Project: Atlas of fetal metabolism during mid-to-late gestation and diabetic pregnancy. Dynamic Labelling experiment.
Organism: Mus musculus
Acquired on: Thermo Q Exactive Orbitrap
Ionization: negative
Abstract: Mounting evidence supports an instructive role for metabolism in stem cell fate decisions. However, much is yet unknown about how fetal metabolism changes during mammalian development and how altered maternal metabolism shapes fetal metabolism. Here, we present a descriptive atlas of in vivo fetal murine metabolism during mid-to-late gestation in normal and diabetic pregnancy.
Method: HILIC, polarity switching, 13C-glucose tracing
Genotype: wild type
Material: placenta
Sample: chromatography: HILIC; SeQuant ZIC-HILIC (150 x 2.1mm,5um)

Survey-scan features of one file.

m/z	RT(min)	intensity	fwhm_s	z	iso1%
128.0703	5.59	1.0e5	16	-	-
336.8975	5.59	9.8e4	66	1	23
256.0586	5.59	9.3e4	32	-	-
125.0343	5.59	6.9e4	20	-	-
181.0356	5.59	5.7e4	13	-	-
249.0067	5.59	5.5e4	13	-	-
470.0074	5.59	4.7e4	59	-	-
166.0604	5.59	4.4e4	133	-	-
225.0541	5.59	2.9e4	52	-	-
335.9011	5.59	2.6e4	63	-	-
440.8710	5.59	2.5e4	56	-	-
117.0672	5.59	2.4e4	23	-	-
260.9173	5.59	2.4e4	63	-	-
327.1588	5.59	2.3e4	13	-	-
306.0756	5.59	2.2e4	59	-	-
297.9164	5.59	1.7e4	50	-	-
171.9990	5.59	1.7e4	56	-	-
156.9537	5.59	1.6e4	30	-	-
134.8636	5.59	1.5e4	32	-	-
94.9824	5.59	1.4e4	35	-	-
357.8832	5.59	1.3e4	23	-	-
379.9077	5.59	1.2e4	37	-	-
396.0244	5.59	1.1e4	20	-	-
276.9308	5.64	8.3e4	69	-	-
286.9113	5.64	5.5e4	32	-	-
194.0672	5.64	5.5e4	16	-	-
214.1075	5.64	4.4e4	29	-	-
122.9662	5.64	4.1e4	59	-	-
279.0979	5.64	3.6e4	26	-	-
258.0557	5.64	3.1e4	35	-	-
288.9083	5.64	2.6e4	26	-	-
491.9892	5.64	2.5e4	56	-	-
275.9345	5.64	2.4e4	63	-	-
380.8613	5.64	2.0e4	30	-	-
117.0543	5.64	1.7e4	99	-	-
216.0496	5.64	1.6e4	27	-	-
261.0671	5.64	1.4e4	30	-	-
380.1850	5.64	1.3e4	34	-	-
196.0967	5.64	1.3e4	43	-	-
194.1174	5.64	1.1e4	29	-	-
